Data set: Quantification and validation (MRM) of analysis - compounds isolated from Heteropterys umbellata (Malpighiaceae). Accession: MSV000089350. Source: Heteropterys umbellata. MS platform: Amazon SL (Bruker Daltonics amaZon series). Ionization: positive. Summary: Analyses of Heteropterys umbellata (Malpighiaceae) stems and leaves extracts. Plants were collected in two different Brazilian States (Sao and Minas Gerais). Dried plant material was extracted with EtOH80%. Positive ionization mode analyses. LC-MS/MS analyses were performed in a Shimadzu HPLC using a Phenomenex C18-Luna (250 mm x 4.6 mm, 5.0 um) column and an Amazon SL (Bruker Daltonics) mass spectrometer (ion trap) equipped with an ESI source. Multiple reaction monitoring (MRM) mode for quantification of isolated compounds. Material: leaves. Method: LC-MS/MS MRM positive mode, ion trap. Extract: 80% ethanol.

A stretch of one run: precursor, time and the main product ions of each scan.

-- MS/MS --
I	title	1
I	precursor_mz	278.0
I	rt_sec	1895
productMz:278.2 | h:59
productMz:276.1 | h:100

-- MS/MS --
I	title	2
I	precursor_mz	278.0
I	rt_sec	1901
productMz:278.1 | h:100
productMz:276.2 | h:17

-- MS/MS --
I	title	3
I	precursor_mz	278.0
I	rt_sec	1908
productMz:278.1 | h:100
productMz:276.1 | h:11

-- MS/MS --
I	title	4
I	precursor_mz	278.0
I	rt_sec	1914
productMz:278.1 | h:100
productMz:276.1 | h:29

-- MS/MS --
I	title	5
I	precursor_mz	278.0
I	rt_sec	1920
productMz:278.1 | h:100
productMz:276.1 | h:28

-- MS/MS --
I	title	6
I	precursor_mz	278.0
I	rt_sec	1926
productMz:278.1 | h:100
productMz:276.0 | h:76

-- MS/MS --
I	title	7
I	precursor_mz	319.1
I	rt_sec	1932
productMz:319.3 | h:25
productMz:319.1 | h:100
productMz:317.1 | h:2

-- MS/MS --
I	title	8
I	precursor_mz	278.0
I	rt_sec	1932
productMz:278.2 | h:100
productMz:276.0 | h:35
productMz:275.7 | h:32

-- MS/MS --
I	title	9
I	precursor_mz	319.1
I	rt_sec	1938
productMz:319.3 | h:24
productMz:319.1 | h:100
productMz:317.1 | h:2

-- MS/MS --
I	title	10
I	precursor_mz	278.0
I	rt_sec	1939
productMz:278.2 | h:100
productMz:276.1 | h:42
productMz:275.7 | h:34

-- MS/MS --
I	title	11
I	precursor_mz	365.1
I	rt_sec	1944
productMz:365.2 | h:100
productMz:363.3 | h:25
productMz:363.1 | h:31
productMz:362.5 | h:10

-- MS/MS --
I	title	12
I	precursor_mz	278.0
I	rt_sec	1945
productMz:278.2 | h:29
productMz:277.9 | h:43
productMz:276.1 | h:100

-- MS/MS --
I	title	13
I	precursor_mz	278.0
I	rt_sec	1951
productMz:278.2 | h:29
productMz:278.0 | h:97
productMz:277.7 | h:7
productMz:276.1 | h:100

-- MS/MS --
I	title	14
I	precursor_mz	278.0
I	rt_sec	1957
productMz:278.2 | h:26
productMz:278.0 | h:100
productMz:276.3 | h:13
productMz:276.1 | h:77

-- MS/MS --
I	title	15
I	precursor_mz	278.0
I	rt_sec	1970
productMz:278.3 | h:8
productMz:278.1 | h:100
productMz:276.2 | h:4

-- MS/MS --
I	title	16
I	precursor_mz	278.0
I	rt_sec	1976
productMz:278.2 | h:12
productMz:278.1 | h:100
productMz:276.2 | h:3

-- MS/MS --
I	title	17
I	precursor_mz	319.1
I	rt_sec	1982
productMz:319.2 | h:14
productMz:319.1 | h:100
productMz:318.3 | h:5

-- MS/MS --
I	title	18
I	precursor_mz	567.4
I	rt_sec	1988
productMz:549.4 | h:100
productMz:531.3 | h:82
productMz:508.1 | h:42
productMz:496.2 | h:59
productMz:493.2 | h:93
productMz:387.9 | h:43
productMz:345.1 | h:55
productMz:285.2 | h:64
productMz:283.1 | h:41
productMz:271.1 | h:100
productMz:251.1 | h:86
productMz:243.1 | h:46
productMz:211.1 | h:52
productMz:179.1 | h:55

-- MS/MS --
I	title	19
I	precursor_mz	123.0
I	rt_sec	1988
productMz:123.3 | h:100
productMz:122.4 | h:2

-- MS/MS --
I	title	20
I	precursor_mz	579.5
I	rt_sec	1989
productMz:560.7 | h:30
productMz:546.2 | h:37
productMz:512.2 | h:33
productMz:493.2 | h:46
productMz:479.4 | h:34
productMz:442.1 | h:28
productMz:431.3 | h:62
productMz:357.1 | h:100
productMz:345.2 | h:47
productMz:329.1 | h:56
productMz:299.1 | h:31
productMz:271.1 | h:46
productMz:209.0 | h:41
productMz:169.1 | h:28

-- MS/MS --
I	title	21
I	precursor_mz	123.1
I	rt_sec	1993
productMz:123.3 | h:100
productMz:96.0 | h:1

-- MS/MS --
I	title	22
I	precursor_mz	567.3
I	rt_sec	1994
productMz:549.3 | h:35
productMz:548.3 | h:28
productMz:532.2 | h:20
productMz:493.2 | h:100
productMz:419.2 | h:33
productMz:359.1 | h:20
productMz:295.1 | h:42
productMz:285.1 | h:24
productMz:271.0 | h:52
productMz:255.0 | h:23
productMz:215.1 | h:32
productMz:211.0 | h:28
productMz:197.1 | h:22
productMz:169.2 | h:24

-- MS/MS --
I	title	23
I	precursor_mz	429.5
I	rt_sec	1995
productMz:412.4 | h:53
productMz:411.3 | h:100
productMz:410.2 | h:71
productMz:393.3 | h:74
productMz:375.0 | h:37
productMz:365.2 | h:33
productMz:299.0 | h:25
productMz:297.1 | h:24
productMz:281.2 | h:27
productMz:256.2 | h:24
productMz:253.0 | h:28
productMz:225.2 | h:24
productMz:223.0 | h:27
productMz:172.3 | h:30

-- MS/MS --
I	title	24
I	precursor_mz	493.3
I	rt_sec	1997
productMz:462.1 | h:17
productMz:419.1 | h:4
productMz:403.2 | h:26
productMz:345.4 | h:26
productMz:345.2 | h:100
productMz:284.1 | h:11
productMz:271.4 | h:6
productMz:271.0 | h:70
productMz:220.9 | h:30
productMz:196.9 | h:16
productMz:195.4 | h:5
productMz:194.9 | h:68
productMz:193.1 | h:5

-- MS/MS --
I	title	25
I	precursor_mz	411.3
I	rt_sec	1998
productMz:393.2 | h:100
productMz:392.2 | h:19
productMz:375.6 | h:19
productMz:375.3 | h:46
productMz:357.4 | h:16
productMz:337.2 | h:26
productMz:327.8 | h:11
productMz:310.1 | h:30
productMz:251.2 | h:19
productMz:239.1 | h:23
productMz:233.1 | h:31
productMz:211.1 | h:34
productMz:195.1 | h:82
productMz:181.1 | h:21

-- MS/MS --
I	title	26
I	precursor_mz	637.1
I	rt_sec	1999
productMz:605.2 | h:62
productMz:563.3 | h:72
productMz:535.3 | h:59
productMz:403.2 | h:65
productMz:401.3 | h:65
productMz:383.1 | h:100
productMz:371.2 | h:85
productMz:361.2 | h:61
productMz:359.1 | h:82
productMz:345.2 | h:84
productMz:341.1 | h:86
productMz:327.2 | h:88
productMz:285.1 | h:89
productMz:251.1 | h:71

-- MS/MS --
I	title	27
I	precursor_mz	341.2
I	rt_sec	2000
productMz:341.5 | h:23
productMz:341.1 | h:100
productMz:323.1 | h:80
productMz:305.3 | h:21
productMz:226.9 | h:25
productMz:223.0 | h:30
productMz:209.1 | h:52
productMz:208.1 | h:17
productMz:178.9 | h:19
productMz:177.1 | h:36
productMz:157.6 | h:17
productMz:153.2 | h:18
productMz:129.2 | h:20
productMz:111.4 | h:31

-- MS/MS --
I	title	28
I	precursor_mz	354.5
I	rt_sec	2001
productMz:354.3 | h:44
productMz:335.2 | h:54
productMz:332.3 | h:19
productMz:331.7 | h:16
productMz:331.3 | h:100
productMz:317.2 | h:13
productMz:313.2 | h:29
productMz:296.0 | h:12
productMz:295.2 | h:18
productMz:275.2 | h:9
productMz:209.0 | h:13
productMz:195.0 | h:17
productMz:129.3 | h:11
productMz:123.2 | h:9

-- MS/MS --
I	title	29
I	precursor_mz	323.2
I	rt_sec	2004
productMz:305.6 | h:7
productMz:305.2 | h:70
productMz:304.4 | h:10
productMz:304.0 | h:100
productMz:277.4 | h:6
productMz:277.0 | h:63
productMz:228.2 | h:35
productMz:176.6 | h:8
productMz:176.2 | h:89
productMz:175.1 | h:17
productMz:163.5 | h:4
productMz:163.1 | h:50
productMz:149.9 | h:6
productMz:149.4 | h:54

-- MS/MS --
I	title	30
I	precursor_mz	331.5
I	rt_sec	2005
productMz:331.7 | h:16
productMz:331.3 | h:100
productMz:314.2 | h:2
productMz:313.6 | h:1
productMz:313.3 | h:5
productMz:295.3 | h:2
productMz:294.7 | h:1
productMz:111.3 | h:1

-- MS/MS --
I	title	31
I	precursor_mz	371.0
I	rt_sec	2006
productMz:371.1 | h:33
productMz:369.5 | h:100
productMz:353.2 | h:84
productMz:351.2 | h:27
productMz:335.6 | h:16
productMz:279.1 | h:16
productMz:251.0 | h:31
productMz:222.9 | h:22
productMz:210.1 | h:17
productMz:207.2 | h:17
productMz:198.1 | h:18
productMz:155.2 | h:20
productMz:139.2 | h:28
productMz:138.2 | h:14

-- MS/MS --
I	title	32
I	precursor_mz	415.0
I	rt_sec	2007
productMz:397.6 | h:12
productMz:397.2 | h:100
productMz:378.2 | h:29
productMz:369.1 | h:7
productMz:368.7 | h:80
productMz:328.6 | h:26
productMz:326.1 | h:48
productMz:322.1 | h:77
productMz:295.2 | h:76
productMz:255.2 | h:28
productMz:209.3 | h:10
productMz:209.0 | h:55
productMz:185.2 | h:11
productMz:177.1 | h:33

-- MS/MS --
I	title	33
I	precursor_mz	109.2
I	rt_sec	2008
productMz:109.4 | h:100
productMz:100.3 | h:1
productMz:99.9 | h:15

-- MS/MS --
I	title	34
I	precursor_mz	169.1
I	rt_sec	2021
productMz:151.5 | h:3
productMz:151.1 | h:20
productMz:150.2 | h:7
productMz:141.2 | h:12
productMz:127.2 | h:5
productMz:123.3 | h:18
productMz:111.5 | h:4
productMz:110.2 | h:3
productMz:109.7 | h:18
productMz:109.4 | h:100
productMz:81.8 | h:4

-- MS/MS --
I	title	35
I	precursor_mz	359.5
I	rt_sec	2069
productMz:359.8 | h:15
productMz:359.4 | h:100
productMz:341.3 | h:5
productMz:340.3 | h:4
productMz:332.4 | h:2
productMz:331.8 | h:2
productMz:331.3 | h:9
productMz:313.2 | h:2
productMz:311.4 | h:2
productMz:241.2 | h:2
productMz:212.1 | h:3
productMz:181.1 | h:2
productMz:167.3 | h:1
productMz:157.2 | h:2

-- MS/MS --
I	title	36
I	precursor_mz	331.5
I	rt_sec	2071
productMz:331.6 | h:11
productMz:331.2 | h:100
productMz:313.3 | h:5
productMz:272.5 | h:1
productMz:272.1 | h:18

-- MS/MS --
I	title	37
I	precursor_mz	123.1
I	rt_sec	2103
productMz:123.3 | h:100
productMz:95.9 | h:1

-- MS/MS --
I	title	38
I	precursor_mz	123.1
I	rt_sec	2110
productMz:123.3 | h:100
productMz:95.9 | h:1
productMz:95.5 | h:1

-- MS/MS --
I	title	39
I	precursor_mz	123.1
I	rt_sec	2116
productMz:123.3 | h:100
productMz:96.0 | h:1
productMz:95.5 | h:2
